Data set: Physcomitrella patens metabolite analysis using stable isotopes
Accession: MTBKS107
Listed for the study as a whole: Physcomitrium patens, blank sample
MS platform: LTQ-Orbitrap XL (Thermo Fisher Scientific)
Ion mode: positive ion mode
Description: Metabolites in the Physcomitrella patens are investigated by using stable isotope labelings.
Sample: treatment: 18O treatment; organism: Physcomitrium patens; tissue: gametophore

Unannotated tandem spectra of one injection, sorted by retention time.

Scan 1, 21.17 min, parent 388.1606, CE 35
{"ions": {"283.172": 0.05, "307.178": 0.08, "325.058": 0.04, "340.917": 0.03, "342.333": 0.05, "343.165": 0.04, "344.307": 0.04, "352.004": 0.09, "355.042": 0.08, "357.025": 0.09, "364.838": 0.05, "367.883": 0.04, "369.394": 0.08, "370.165": 0.17, "371.140": 0.18, "372.106": 0.04, "372.937": 0.19, "373.920": 0.04, "379.416": 1.00}}

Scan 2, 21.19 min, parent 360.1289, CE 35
{"ions": {"145.031": 0.08, "231.082": 0.16, "248.928": 1.00, "249.922": 0.04, "266.038": 0.47}}

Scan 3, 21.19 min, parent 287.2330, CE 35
{"ions": {"130.152": 0.19, "132.125": 0.29, "200.224": 1.00, "228.291": 0.10, "241.211": 0.35, "269.205": 0.10}}

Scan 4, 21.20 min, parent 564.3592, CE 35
{"ions": {"547.199": 1.00}}

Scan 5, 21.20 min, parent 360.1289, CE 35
{"ions": {"127.150": 0.04, "145.136": 0.10, "146.097": 0.06, "231.014": 0.16, "232.005": 0.12, "248.950": 0.79, "250.033": 1.00, "266.033": 0.29, "267.060": 0.47, "320.078": 0.03, "343.038": 0.10}}

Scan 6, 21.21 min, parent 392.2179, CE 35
{"ions": {"114.127": 0.06, "120.041": 0.08, "146.153": 0.63, "148.088": 0.05, "149.079": 0.15, "150.136": 0.06, "174.084": 1.00, "191.175": 0.05, "192.167": 0.21, "202.124": 0.25, "212.129": 0.15, "220.006": 0.12, "237.209": 0.15, "259.103": 0.25, "260.320": 0.05, "279.034": 0.05, "287.154": 0.07, "305.284": 0.08, "346.270": 0.15, "364.270": 0.27, "374.304": 0.07, "375.224": 0.05}}

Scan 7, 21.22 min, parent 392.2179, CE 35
{"ions": {"114.139": 0.06, "146.110": 0.55, "149.067": 0.62, "150.023": 0.06, "167.001": 0.15, "174.115": 1.00, "175.142": 0.11, "191.206": 0.06, "192.110": 0.22, "202.133": 0.22, "212.135": 0.14, "219.911": 0.17, "237.139": 0.14, "259.102": 0.38, "260.149": 0.06, "278.810": 0.25, "305.073": 0.06, "346.179": 0.11, "364.256": 0.25, "374.224": 0.11, "375.184": 0.13, "381.737": 0.08}}

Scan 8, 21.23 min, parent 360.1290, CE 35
{"ions": {"127.027": 0.05, "145.143": 0.08, "230.964": 0.20, "248.928": 1.00, "266.145": 0.40}}

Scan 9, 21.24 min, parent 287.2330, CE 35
{"ions": {"86.086": 0.25, "130.080": 0.14, "132.015": 0.30, "148.169": 0.03, "182.147": 0.51, "200.145": 1.00, "225.075": 0.05, "228.254": 0.18, "246.893": 0.06, "267.017": 0.06, "269.078": 0.15, "270.224": 0.04, "271.076": 0.04, "278.229": 0.04}}

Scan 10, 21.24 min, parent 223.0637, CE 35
{"ions": {"207.034": 1.00, "209.064": 0.11}}

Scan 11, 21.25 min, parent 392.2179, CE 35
{"ions": {"146.064": 0.62, "147.092": 0.06, "148.085": 0.05, "163.018": 0.07, "173.167": 0.13, "174.112": 1.00, "175.133": 0.13, "191.091": 0.05, "192.176": 0.21, "193.147": 0.04, "202.092": 0.22, "209.114": 0.06, "212.112": 0.14, "220.034": 0.12, "237.135": 0.12, "259.252": 0.32, "287.145": 0.05, "305.159": 0.06, "346.323": 0.14, "364.268": 0.23, "365.303": 0.09, "375.276": 0.07}}

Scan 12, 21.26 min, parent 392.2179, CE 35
{"ions": {"146.077": 0.66, "149.074": 0.64, "150.173": 0.07, "163.119": 0.06, "167.132": 0.11, "174.062": 1.00, "175.156": 0.12, "192.059": 0.23, "202.136": 0.25, "212.203": 0.14, "219.970": 0.13, "237.161": 0.14, "259.083": 0.23, "260.798": 0.08, "278.915": 0.26, "346.304": 0.14, "347.265": 0.07, "364.311": 0.25, "365.357": 0.07, "374.198": 0.09, "375.189": 0.09, "381.836": 0.08}}

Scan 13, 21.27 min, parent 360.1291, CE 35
{"ions": {"127.090": 0.07, "145.053": 0.07, "230.995": 0.28, "248.818": 1.00, "266.154": 0.37, "289.245": 0.03, "342.203": 0.05}}

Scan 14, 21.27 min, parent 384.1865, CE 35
{"ions": {"292.935": 0.12, "310.257": 0.13, "310.945": 1.00, "366.683": 0.03}}

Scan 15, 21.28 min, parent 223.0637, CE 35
{"ions": {"207.034": 1.00, "209.121": 0.11}}

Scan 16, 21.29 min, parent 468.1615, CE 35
{"ions": {"362.271": 0.10, "380.217": 0.50, "382.170": 0.03, "406.237": 0.12, "424.225": 1.00}}

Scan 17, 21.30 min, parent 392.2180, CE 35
{"ions": {"146.134": 0.34, "149.038": 1.00, "150.099": 0.09, "163.132": 0.04, "167.019": 0.23, "174.095": 0.61, "175.095": 0.07, "191.108": 0.06, "192.188": 0.15, "202.161": 0.17, "212.190": 0.07, "219.970": 0.07, "237.153": 0.10, "259.115": 0.27, "278.973": 0.37, "346.254": 0.08, "347.225": 0.06, "364.330": 0.17, "372.967": 0.10, "374.114": 0.10, "375.080": 0.16, "381.922": 0.10}}

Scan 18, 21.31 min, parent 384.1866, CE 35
{"ions": {"292.915": 0.14, "310.387": 0.25, "311.023": 1.00, "366.061": 0.03}}

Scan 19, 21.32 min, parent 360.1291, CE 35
{"ions": {"105.068": 0.04, "127.069": 0.08, "144.983": 0.09, "230.251": 0.06, "230.905": 0.40, "248.144": 0.05, "248.967": 1.00, "266.063": 0.31, "309.816": 0.03, "341.979": 0.06}}

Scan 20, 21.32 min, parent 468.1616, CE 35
{"ions": {"362.346": 0.08, "380.270": 0.48, "406.241": 0.10, "424.211": 1.00}}

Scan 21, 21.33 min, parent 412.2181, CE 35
{"ions": {"265.281": 0.03, "275.171": 0.37, "277.143": 0.04, "283.274": 0.04, "292.234": 0.05, "293.036": 0.78, "310.819": 1.00, "366.122": 0.04, "370.689": 0.03, "394.178": 0.23, "395.029": 0.05}}

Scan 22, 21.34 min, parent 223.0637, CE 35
{"ions": {"183.080": 0.10, "207.096": 1.00, "208.155": 0.20, "209.055": 0.09}}

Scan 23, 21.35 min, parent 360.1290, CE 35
{"ions": {"127.025": 0.12, "145.075": 0.07, "230.948": 0.61, "248.192": 0.24, "249.041": 1.00, "266.064": 0.37, "297.096": 0.05, "300.332": 0.06, "315.233": 0.05, "318.899": 0.05, "336.773": 0.05, "340.302": 0.04, "342.062": 0.11, "343.065": 0.04, "351.035": 0.04}}

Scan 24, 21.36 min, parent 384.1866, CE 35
{"ions": {"293.057": 0.10, "310.207": 0.13, "310.883": 1.00, "366.216": 0.07}}

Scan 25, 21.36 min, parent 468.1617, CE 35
{"ions": {"362.191": 0.11, "380.314": 0.50, "382.233": 0.04, "406.198": 0.13, "424.237": 1.00, "450.342": 0.05}}

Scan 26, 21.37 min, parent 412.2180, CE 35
{"ions": {"264.779": 0.08, "275.144": 0.47, "277.285": 0.09, "283.259": 0.20, "293.010": 0.63, "310.936": 1.00, "325.121": 0.11, "352.107": 0.08, "353.111": 0.15, "363.869": 0.06, "366.146": 0.07, "367.211": 0.07, "370.325": 0.07, "371.174": 0.06, "371.927": 0.05, "374.417": 0.12, "376.404": 0.11, "392.332": 0.13, "393.999": 0.60, "395.080": 0.09, "396.909": 0.05, "402.272": 0.08}}

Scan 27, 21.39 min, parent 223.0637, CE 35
{"ions": {"183.062": 0.09, "207.102": 1.00, "208.177": 0.19, "209.032": 0.09}}

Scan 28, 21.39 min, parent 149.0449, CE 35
{"ions": {"121.187": 0.04, "133.043": 1.00}}

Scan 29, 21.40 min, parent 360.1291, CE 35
{"ions": {"127.052": 0.07, "145.037": 0.13, "201.181": 0.06, "229.098": 0.30, "230.925": 0.52, "249.130": 1.00, "266.150": 0.51, "292.305": 0.05, "297.177": 0.07, "301.147": 0.09, "314.192": 0.06, "315.261": 0.04, "318.741": 0.08, "324.104": 0.05, "339.222": 0.05, "340.117": 0.08, "342.035": 0.25, "343.108": 0.07, "344.107": 0.05, "345.028": 0.05, "350.080": 0.05, "351.232": 0.13}}

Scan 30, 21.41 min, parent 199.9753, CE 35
{"ions": {"74.095": 0.07, "158.979": 1.00, "176.858": 0.03}}

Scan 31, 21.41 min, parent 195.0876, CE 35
{"ions": {"138.106": 0.36, "139.171": 1.00, "152.084": 0.03, "154.938": 0.78, "178.112": 0.14}}

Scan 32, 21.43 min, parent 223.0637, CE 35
{"ions": {"183.057": 0.10, "207.056": 1.00, "208.119": 0.20, "209.104": 0.09}}

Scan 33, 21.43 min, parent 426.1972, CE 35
{"ions": {"160.995": 0.09, "231.030": 0.08, "248.949": 0.06, "305.286": 0.03, "355.122": 0.03, "361.880": 0.05, "363.089": 0.09, "373.362": 0.06, "380.137": 0.05, "382.154": 0.09, "384.934": 0.06, "385.993": 0.04, "389.469": 0.05, "390.476": 0.47, "391.148": 1.00, "406.393": 0.10, "408.318": 0.81, "408.980": 0.71, "411.445": 0.03, "416.968": 0.14, "417.772": 0.03}}

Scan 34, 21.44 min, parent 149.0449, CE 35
{"ions": {"120.985": 0.03, "133.027": 1.00}}

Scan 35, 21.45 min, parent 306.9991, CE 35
{"ions": {"265.917": 1.00}}

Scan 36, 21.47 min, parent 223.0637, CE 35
{"ions": {"183.004": 0.11, "207.033": 1.00, "208.136": 0.22, "209.072": 0.10}}

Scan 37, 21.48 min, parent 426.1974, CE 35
{"ions": {"161.031": 0.07, "231.028": 0.08, "249.131": 0.04, "289.219": 0.20, "354.898": 0.08, "356.898": 0.04, "365.955": 0.04, "372.832": 0.24, "380.101": 0.11, "384.677": 0.05, "388.111": 0.03, "389.781": 0.12, "390.428": 0.18, "391.071": 1.00, "406.012": 0.04, "408.270": 0.52, "408.959": 0.64, "417.202": 0.20, "422.912": 0.03}}

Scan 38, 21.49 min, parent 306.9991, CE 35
{"ions": {"265.945": 1.00, "283.803": 0.08, "289.182": 0.05}}

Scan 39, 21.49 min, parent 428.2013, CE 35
{"ions": {"185.172": 0.05, "263.152": 0.04, "268.828": 0.05, "270.133": 0.04, "287.105": 0.04, "291.218": 0.49, "314.808": 0.05, "356.811": 0.06, "367.146": 0.09, "367.781": 0.08, "378.963": 0.04, "379.736": 0.05, "382.152": 0.05, "385.033": 0.06, "386.907": 0.15, "392.310": 0.21, "392.976": 0.71, "399.196": 0.05, "410.167": 0.51, "410.873": 1.00, "415.400": 0.03, "419.390": 0.16}}

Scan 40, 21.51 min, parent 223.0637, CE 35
{"ions": {"182.988": 0.11, "207.062": 1.00, "208.056": 0.22, "209.089": 0.12}}

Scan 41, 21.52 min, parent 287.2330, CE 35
{"ions": {"86.086": 0.47, "112.136": 0.05, "130.082": 0.38, "182.183": 0.61, "200.114": 1.00, "209.996": 0.04, "225.096": 0.03, "228.164": 0.20, "243.207": 0.03, "269.090": 0.09}}

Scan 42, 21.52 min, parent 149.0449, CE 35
{"ions": {"133.027": 1.00}}

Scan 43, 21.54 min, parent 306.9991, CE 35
{"ions": {"265.866": 1.00, "289.197": 0.06}}

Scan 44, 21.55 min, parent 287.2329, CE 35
{"ions": {"97.100": 0.04, "112.114": 0.04, "126.099": 0.12, "130.018": 0.39, "133.175": 0.05, "182.127": 0.63, "200.086": 1.00, "201.222": 0.13, "210.207": 0.03, "228.249": 0.27, "241.281": 0.38, "247.102": 0.04, "269.115": 0.06, "270.189": 0.04}}

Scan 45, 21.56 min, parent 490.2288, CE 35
{"ions": {"171.158": 0.03, "189.145": 1.00, "225.059": 0.04, "249.027": 0.11, "418.897": 0.13, "435.918": 0.04, "436.915": 0.17, "453.925": 0.17, "454.939": 0.45, "472.323": 0.06}}

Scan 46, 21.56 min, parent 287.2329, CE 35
{"ions": {"86.091": 0.61, "126.096": 0.05, "130.174": 0.30, "131.148": 0.32, "132.160": 0.73, "182.169": 0.29, "183.219": 0.59, "200.118": 0.49, "201.089": 1.00, "211.092": 0.04, "229.260": 0.31, "241.224": 0.08, "242.306": 0.52, "246.937": 0.07, "270.147": 0.07}}

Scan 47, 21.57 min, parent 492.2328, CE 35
{"ions": {"189.129": 1.00, "227.224": 0.03, "248.949": 0.10, "251.158": 0.05, "419.109": 0.09, "436.326": 0.12, "437.070": 0.09, "439.049": 0.04, "454.865": 0.27, "455.984": 0.05, "456.797": 0.37, "472.169": 0.03, "473.973": 0.09}}

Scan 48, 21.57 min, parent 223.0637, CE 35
{"ions": {"207.108": 1.00, "209.024": 0.10}}

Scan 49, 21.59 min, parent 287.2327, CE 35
{"ions": {"87.085": 0.05, "126.082": 0.15, "130.099": 0.41, "182.172": 0.53, "200.112": 1.00, "201.113": 0.14, "228.192": 0.30, "229.217": 0.05}}

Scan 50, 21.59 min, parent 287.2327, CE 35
{"ions": {"86.089": 0.45, "112.092": 0.05, "113.122": 0.04, "127.167": 0.07, "130.079": 0.31, "131.090": 0.19, "132.154": 0.70, "183.192": 0.55, "200.077": 0.32, "201.204": 1.00, "210.034": 0.04, "211.114": 0.04, "229.171": 0.29, "246.929": 0.03}}

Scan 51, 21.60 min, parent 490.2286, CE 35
{"ions": {"171.212": 0.03, "189.156": 1.00, "207.178": 0.03, "249.072": 0.12, "418.385": 0.03, "419.068": 0.10, "435.534": 0.03, "436.826": 0.21, "454.269": 0.08, "454.909": 0.50, "472.111": 0.06}}

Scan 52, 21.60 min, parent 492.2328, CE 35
{"ions": {"171.152": 0.04, "189.140": 1.00, "190.174": 0.03, "248.915": 0.10, "251.083": 0.05, "418.936": 0.09, "421.005": 0.03, "435.945": 0.03, "436.891": 0.15, "438.685": 0.04, "454.434": 0.12, "455.069": 0.15, "455.992": 0.04, "456.814": 0.38, "474.003": 0.06}}

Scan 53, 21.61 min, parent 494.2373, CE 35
{"ions": {"171.194": 0.03, "189.104": 1.00, "190.197": 0.04, "191.214": 0.19, "227.106": 0.04, "248.976": 0.06, "250.946": 0.12, "419.012": 0.08, "421.210": 0.05, "436.516": 0.09, "437.215": 0.05, "438.009": 0.04, "438.843": 0.09, "451.303": 0.07, "454.369": 0.03, "456.240": 0.23, "456.951": 0.50, "458.187": 0.09, "458.898": 0.14, "474.016": 0.08, "476.213": 0.09, "477.260": 0.05}}

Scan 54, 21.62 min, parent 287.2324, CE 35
{"ions": {"127.114": 0.04, "130.099": 0.34, "132.096": 0.96, "133.037": 0.05, "182.111": 0.57, "200.081": 1.00, "201.214": 0.10, "228.186": 0.23, "241.261": 0.35}}

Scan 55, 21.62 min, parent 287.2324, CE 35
{"ions": {"97.067": 0.04, "113.061": 0.05, "127.089": 0.16, "130.088": 0.31, "131.143": 0.30, "132.140": 1.00, "133.175": 0.72, "182.161": 0.29, "200.164": 0.61, "210.981": 0.07, "228.154": 0.14, "229.260": 0.42, "242.246": 0.64}}

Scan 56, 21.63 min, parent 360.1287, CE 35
{"ions": {"105.019": 0.18, "127.010": 0.53, "145.163": 0.13, "161.124": 0.45, "185.109": 0.18, "189.075": 1.00, "203.122": 0.52, "212.104": 0.04, "231.055": 0.77, "248.152": 0.77, "249.053": 0.33, "266.019": 0.62, "289.033": 0.67, "307.068": 0.72, "325.064": 0.59}}

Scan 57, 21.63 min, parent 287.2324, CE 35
{"ions": {"86.077": 0.64, "87.069": 0.31, "88.126": 0.09, "128.120": 0.09, "130.088": 0.17, "131.133": 0.28, "132.113": 0.92, "133.151": 0.41, "134.113": 0.45, "182.155": 0.28, "183.149": 0.24, "185.058": 0.54, "200.162": 0.24, "201.187": 0.46, "202.143": 1.00, "203.124": 0.04, "229.172": 0.10, "230.240": 0.36, "241.292": 0.10, "243.263": 0.51, "271.189": 0.07}}

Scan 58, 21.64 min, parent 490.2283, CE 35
{"ions": {"189.170": 1.00, "225.138": 0.04, "249.112": 0.09, "419.003": 0.13, "437.300": 0.05, "453.881": 0.12, "454.920": 0.57, "472.055": 0.10}}

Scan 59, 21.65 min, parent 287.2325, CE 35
{"ions": {"86.068": 0.72, "87.035": 0.03, "111.907": 0.04, "126.136": 0.13, "130.156": 0.36, "132.176": 0.99, "182.168": 0.65, "183.110": 0.08, "200.166": 1.00, "201.259": 0.06, "228.165": 0.29, "229.138": 0.03}}

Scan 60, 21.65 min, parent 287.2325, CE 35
{"ions": {"127.117": 0.09, "130.038": 0.27, "131.137": 0.24, "132.162": 0.71, "183.207": 0.64, "200.045": 0.37, "201.200": 1.00, "229.219": 0.27}}
